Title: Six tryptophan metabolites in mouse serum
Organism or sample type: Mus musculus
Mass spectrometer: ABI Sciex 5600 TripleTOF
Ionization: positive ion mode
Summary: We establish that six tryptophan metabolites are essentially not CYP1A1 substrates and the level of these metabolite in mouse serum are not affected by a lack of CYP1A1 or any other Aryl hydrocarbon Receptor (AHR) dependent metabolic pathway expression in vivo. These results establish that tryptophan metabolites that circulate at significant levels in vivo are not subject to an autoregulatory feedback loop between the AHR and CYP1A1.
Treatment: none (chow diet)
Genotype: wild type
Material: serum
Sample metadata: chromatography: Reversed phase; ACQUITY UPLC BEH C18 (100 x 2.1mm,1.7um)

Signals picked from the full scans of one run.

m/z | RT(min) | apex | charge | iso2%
664.4525 | 15.50 | 8.9e2 | - | -
184.0721 | 15.50 | 8.5e2 | - | -
401.2647 | 15.50 | 7.4e2 | - | -
725.5444 | 15.54 | 1.7e3 | - | -
800.0321 | 15.54 | 1.6e3 | - | -
724.5236 | 15.54 | 1.4e3 | - | -
872.5510 | 15.54 | 1.2e3 | - | -
776.5700 | 15.54 | 1.1e3 | - | -
758.4502 | 15.54 | 1.1e3 | - | -
798.0148 | 15.54 | 1.0e3 | 2 | -
124.9633 | 15.54 | 9.8e2 | - | -
800.5732 | 15.54 | 9.0e2 | - | -
838.6258 | 15.54 | 8.9e2 | - | -
904.5485 | 15.54 | 5.8e2 | - | -
361.1656 | 15.54 | 5.3e2 | - | -
407.7463 | 15.58 | 2.0e3 | 2 | -
796.5748 | 15.58 | 1.4e3 | - | -
411.2606 | 15.58 | 1.1e3 | - | -
408.7451 | 15.58 | 9.5e2 | - | -
810.5265 | 15.58 | 8.8e2 | 2 | -
521.3447 | 15.58 | 5.4e2 | - | -
829.5410 | 15.63 | 1.9e3 | - | -
750.5394 | 15.63 | 1.8e3 | - | -
781.0518 | 15.63 | 1.4e3 | - | -
816.5800 | 15.63 | 1.2e3 | - | -
857.5860 | 15.63 | 1.1e3 | - | -
310.3091 | 15.63 | 1.1e3 | - | -
740.5512 | 15.63 | 8.3e2 | - | -
622.4105 | 15.63 | 7.7e2 | - | -
789.5209 | 15.63 | 6.6e2 | - | -
748.5286 | 15.67 | 1.9e3 | - | -
762.5706 | 15.67 | 1.4e3 | - | -
385.3299 | 15.67 | 1.3e3 | - | -
793.0521 | 15.67 | 1.1e3 | - | -
754.5258 | 15.67 | 6.3e2 | - | -
634.4086 | 15.67 | 5.9e2 | - | -
124.0860 | 15.67 | 4.7e2 | - | -
429.3173 | 15.71 | 1.8e3 | - | -
774.5509 | 15.71 | 1.5e3 | - | -
812.5309 | 15.71 | 1.5e3 | - | -
822.5454 | 15.71 | 1.4e3 | - | -
385.2901 | 15.71 | 1.4e3 | - | -
771.5696 | 15.71 | 1.3e3 | - | -
419.7464 | 15.71 | 1.3e3 | - | -
716.5203 | 15.71 | 1.3e3 | - | -
797.5337 | 15.71 | 1.1e3 | - | -
570.2803 | 15.71 | 9.7e2 | - | -
383.3637 | 15.71 | 9.0e2 | - | -
411.7673 | 15.71 | 7.5e2 | - | -
410.7578 | 15.71 | 7.1e2 | - | -
421.2518 | 15.71 | 4.6e2 | - | -
407.3419 | 15.76 | 1.5e3 | 2 | -
814.5489 | 15.76 | 1.1e3 | - | -
546.2769 | 15.76 | 7.6e2 | - | -
235.2044 | 15.76 | 7.5e2 | - | -
788.5354 | 15.76 | 7.3e2 | - | -
504.3062 | 15.84 | 1.7e3 | - | -
683.4412 | 15.89 | 1.7e3 | - | -
789.5399 | 15.89 | 7.0e2 | - | -
682.4282 | 15.93 | 1.8e3 | - | -
669.4262 | 15.93 | 1.8e3 | - | -
680.4383 | 15.93 | 1.1e3 | - | -
546.2830 | 15.97 | 1.5e3 | - | -
646.4349 | 15.97 | 7.1e2 | - | -
504.3424 | 16.02 | 1.2e3 | - | -
741.5544 | 16.02 | 1.0e3 | - | -
408.2482 | 16.06 | 7.0e2 | - | -
750.5360 | 16.10 | 2.1e3 | - | -
772.5405 | 16.10 | 1.3e3 | - | -
792.5451 | 16.10 | 1.2e3 | 2 | -
774.5528 | 16.10 | 1.2e3 | - | -
863.4001 | 16.10 | 1.2e3 | - | -
890.7596 | 16.10 | 1.1e3 | - | -
835.5937 | 16.10 | 1.1e3 | - | -
812.5951 | 16.10 | 1.1e3 | - | -
794.0547 | 16.10 | 7.3e2 | - | -
888.6382 | 16.10 | 7.1e2 | - | -
817.5547 | 16.10 | 7.0e2 | - | -
509.2717 | 16.10 | 6.5e2 | - | -
445.3650 | 16.10 | 4.8e2 | - | -
815.6361 | 16.15 | 2.2e3 | - | -
867.6396 | 16.15 | 1.7e3 | - | -
827.5340 | 16.15 | 1.6e3 | - | -
801.5346 | 16.15 | 1.6e3 | - | -
383.3288 | 16.15 | 1.3e3 | - | -
822.5975 | 16.15 | 1.1e3 | - | -
820.5126 | 16.15 | 9.9e2 | - | -
772.5282 | 16.15 | 7.8e2 | - | -
740.5599 | 16.15 | 7.6e2 | - | -
817.8350 | 16.15 | 6.9e2 | - | -
343.7847 | 16.15 | 6.3e2 | - | -
811.0353 | 16.15 | 4.0e2 | - | -
374.3019 | 16.19 | 1.9e3 | - | -
824.5519 | 16.19 | 1.4e3 | - | -
822.5485 | 16.19 | 1.3e3 | - | -
814.5482 | 16.19 | 1.3e3 | - | -
508.3357 | 16.19 | 1.3e3 | - | -
762.5782 | 16.19 | 1.1e3 | - | -
847.5497 | 16.19 | 1.1e3 | - | -
904.4732 | 16.19 | 9.9e2 | - | -
